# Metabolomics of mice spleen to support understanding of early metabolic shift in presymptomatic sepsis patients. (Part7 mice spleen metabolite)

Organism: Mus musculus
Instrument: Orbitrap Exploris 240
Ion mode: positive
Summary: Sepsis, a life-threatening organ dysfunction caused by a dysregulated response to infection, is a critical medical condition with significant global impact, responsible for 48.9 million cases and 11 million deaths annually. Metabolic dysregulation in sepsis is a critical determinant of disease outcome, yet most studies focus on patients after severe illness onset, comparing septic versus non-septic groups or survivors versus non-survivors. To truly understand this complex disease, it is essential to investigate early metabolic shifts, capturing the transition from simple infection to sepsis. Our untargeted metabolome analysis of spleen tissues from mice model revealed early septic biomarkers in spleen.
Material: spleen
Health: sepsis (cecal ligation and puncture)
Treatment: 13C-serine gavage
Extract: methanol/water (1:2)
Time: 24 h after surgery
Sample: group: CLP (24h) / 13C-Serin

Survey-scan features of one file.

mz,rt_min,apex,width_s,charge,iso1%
919.267,7.08,1.0e6,3,-,-
766.391,7.08,8.8e5,3,-,-
919.468,7.08,8.1e5,3,-,-
881.979,7.08,8.0e5,3,2,107
595.649,7.08,5.1e5,3,-,-
751.384,7.08,4.8e5,3,3,102
765.723,7.08,4.7e5,4,-,-
919.667,7.08,4.4e5,3,-,-
846.567,7.08,4.4e5,3,-,-
918.667,7.08,4.3e5,3,-,-
751.551,7.08,4.2e5,3,3,96
901.661,7.08,4.1e5,3,-,-
902.062,7.08,3.6e5,3,-,-
940.296,7.08,3.4e5,3,-,-
901.459,7.08,3.3e5,3,-,-
851.458,7.08,3.1e5,4,-,-
845.966,7.09,2.1e6,3,1,12
846.167,7.09,2.1e6,3,1,25
769.243,7.09,2.0e6,3,1,30
769.152,7.09,1.8e6,3,1,23
769.334,7.09,1.8e6,3,1,50
846.066,7.09,1.7e6,3,-,-
769.426,7.09,1.6e6,3,1,75
846.266,7.09,1.6e6,3,1,39
770.610,7.09,1.4e6,3,-,-
769.061,7.09,1.4e6,6,-,-
770.517,7.09,1.4e6,3,-,-
845.866,7.09,1.2e6,4,2,72
578.298,7.09,1.1e6,3,1,36
806.168,7.09,1.1e6,3,2,55
489.315,7.09,1.0e6,3,2,48
939.962,7.09,9.1e5,3,-,-
846.467,7.09,9.0e5,3,1,86
769.517,7.09,8.7e5,3,-,-
845.766,7.09,8.7e5,3,-,-
847.368,7.09,8.7e5,3,1,42
484.313,7.09,8.7e5,3,-,-
770.790,7.09,8.4e5,3,-,-
768.971,7.09,8.2e5,3,-,-
706.392,7.09,7.9e5,3,-,-
706.224,7.09,7.6e5,2,3,78
939.849,7.09,7.4e5,3,-,-
705.307,7.09,7.3e5,3,-,-
358.270,7.09,7.1e5,5,-,-
769.607,7.09,6.8e5,3,-,-
706.309,7.09,6.8e5,3,-,-
86.096,7.09,6.5e5,5,-,-
705.140,7.09,6.4e5,3,3,99
770.882,7.09,6.2e5,3,-,-
771.062,7.09,6.0e5,3,-,-
705.057,7.09,5.9e5,3,3,79
847.568,7.09,5.7e5,4,2,64
940.183,7.09,5.6e5,3,-,-
777.898,7.09,5.6e5,3,-,-
939.739,7.09,5.5e5,3,3,123
777.729,7.09,5.3e5,3,3,91
645.136,7.09,5.3e5,3,-,-
517.396,7.09,5.1e5,3,-,-
506.295,7.09,4.9e5,3,-,-
847.767,7.09,4.5e5,3,2,116
768.881,7.09,4.4e5,3,1,69
769.699,7.09,4.1e5,4,-,-
847.869,7.09,4.0e5,3,2,92
819.049,7.09,4.0e5,5,-,-
769.789,7.09,3.8e5,3,-,-
901.860,7.09,3.8e5,3,-,-
819.248,7.09,3.7e5,3,-,-
706.140,7.09,3.6e5,3,3,167
704.973,7.09,3.5e5,3,-,-
851.759,7.09,3.4e5,3,-,-
706.726,7.09,3.3e5,3,3,109
819.149,7.09,3.3e5,3,-,-
846.670,7.09,3.2e5,3,2,167
818.946,7.09,3.1e5,3,-,-
941.519,7.09,3.0e5,3,-,-
933.073,7.09,2.8e5,3,-,-
775.419,7.09,2.8e5,5,-,-
600.280,7.10,1.1e6,3,1,38
770.700,7.10,9.5e5,3,1,14
88.022,7.10,7.5e5,3,-,-
705.224,7.10,7.4e5,3,-,-
772.515,7.10,6.0e5,3,-,-
805.917,7.10,5.4e5,3,2,158
770.972,7.10,4.5e5,4,-,-
645.336,7.10,4.5e5,3,-,-
845.665,7.10,3.2e5,4,-,-
778.232,7.10,2.9e5,5,-,-
241.204,7.11,2.3e6,3,2,32
511.328,7.11,9.5e5,3,2,46
721.423,7.11,6.2e5,3,3,117
245.138,7.11,3.3e5,3,-,-
281.184,7.12,3.0e6,5,1,15
344.254,7.12,2.6e6,3,-,-
682.356,7.12,1.4e6,3,-,-
682.557,7.12,1.4e6,3,-,-
366.236,7.12,8.9e5,3,-,-
682.156,7.12,8.5e5,3,-,-
533.341,7.12,8.5e5,3,2,55
682.957,7.12,4.4e5,3,-,-
213.160,7.12,4.1e5,4,-,-
297.158,7.12,3.2e5,4,-,-
159.065,7.13,2.5e6,4,-,-
852.442,7.13,2.2e6,3,2,153
627.688,7.13,1.9e6,3,3,109
593.328,7.13,1.1e6,3,-,-
682.757,7.13,8.3e5,3,-,-
219.138,7.13,7.7e5,3,-,-
815.420,7.13,7.2e5,3,-,-
280.238,7.13,5.9e5,3,-,-
335.134,7.13,5.6e5,3,-,-
815.222,7.13,4.1e5,3,-,-
475.292,7.13,4.0e5,3,-,-
568.798,7.13,3.9e5,3,-,-
858.439,7.13,3.6e5,4,-,-
921.669,7.14,2.3e6,3,1,19
922.070,7.14,2.3e6,3,-,-
780.442,7.14,1.0e6,3,2,63
229.227,7.14,9.9e5,2,-,-
552.843,7.14,9.1e5,3,2,58
555.354,7.14,8.7e5,3,2,60
780.190,7.14,6.9e5,3,2,108
753.553,7.14,5.9e5,3,-,-
366.176,7.14,5.3e5,3,-,-
373.090,7.14,5.0e5,3,-,-
301.162,7.14,4.8e5,3,-,-
229.143,7.14,4.3e5,4,-,-
904.062,7.14,4.0e5,3,-,-
815.022,7.14,3.8e5,4,-,-
794.446,7.14,3.6e5,3,-,-
794.696,7.14,3.4e5,3,-,-
698.401,7.14,3.2e5,2,-,-
658.623,7.14,3.2e5,3,-,-
269.136,7.14,2.8e5,3,-,-
768.226,7.16,3.1e6,3,3,124
768.727,7.16,2.9e6,3,-,-
921.870,7.16,2.4e6,3,-,-
922.271,7.16,1.7e6,3,-,-
753.888,7.16,1.5e6,3,-,-
768.059,7.16,1.3e6,3,-,-
904.463,7.16,1.2e6,3,-,-
753.721,7.16,1.1e6,3,3,124
922.470,7.16,1.0e6,3,-,-
904.664,7.16,1.0e6,3,-,-
921.469,7.16,9.7e5,3,-,-
754.221,7.16,9.6e5,3,-,-
354.179,7.16,8.5e5,3,-,-
904.264,7.16,8.3e5,3,1,21
374.229,7.16,7.2e5,3,-,-
577.367,7.16,7.1e5,3,-,-
780.233,7.16,6.4e5,3,-,-
904.865,7.16,6.0e5,3,-,-
107.085,7.16,5.6e5,6,-,-
845.451,7.16,5.2e5,3,-,-
241.141,7.16,5.2e5,3,-,-
173.117,7.16,5.1e5,3,-,-
697.647,7.16,4.7e5,3,2,121
845.199,7.16,4.2e5,3,2,77
195.099,7.16,3.8e5,3,-,-
658.768,7.16,3.2e5,3,-,-
936.279,7.16,3.0e5,3,-,-
186.149,7.16,2.9e5,4,-,-
536.342,7.17,1.5e6,3,1,26
223.130,7.17,6.4e5,5,-,-
151.112,7.17,6.0e5,5,-,-
639.328,7.17,5.1e5,3,-,-
830.456,7.17,4.8e5,3,-,-
830.656,7.17,4.2e5,3,-,-
614.838,7.17,3.6e5,3,-,-
780.064,7.17,3.2e5,3,3,167
168.138,7.17,2.9e5,5,-,-
811.082,7.18,8.9e5,3,3,97
973.296,7.18,8.7e5,3,-,-
811.249,7.18,8.5e5,3,3,78
695.644,7.18,8.4e5,3,-,-
973.498,7.18,7.8e5,4,-,-
695.501,7.18,6.7e5,3,-,-
599.380,7.18,6.1e5,3,2,60
973.097,7.18,6.1e5,3,-,-
973.698,7.18,6.1e5,3,-,-
695.787,7.18,5.6e5,3,-,-
378.239,7.18,5.4e5,3,-,-
796.577,7.18,3.6e5,3,3,87
955.888,7.18,3.4e5,3,-,-
973.899,7.18,3.4e5,3,-,-
796.744,7.18,3.2e5,4,3,74
830.255,7.18,3.0e5,4,-,-
956.091,7.18,2.8e5,3,-,-
805.682,7.19,1.5e6,3,2,50
805.432,7.19,9.0e5,3,2,132
644.747,7.19,6.4e5,3,-,-
644.947,7.19,5.7e5,3,-,-
695.357,7.19,4.5e5,3,-,-
810.917,7.19,3.2e5,5,-,-
621.895,7.19,3.1e5,3,-,-
644.548,7.20,3.9e5,3,-,-
726.094,7.20,3.6e5,3,3,101
117.091,7.20,3.6e5,6,-,-
251.185,7.21,3.0e6,5,1,13
782.422,7.21,8.7e5,3,3,147
472.302,7.21,8.4e5,3,2,48
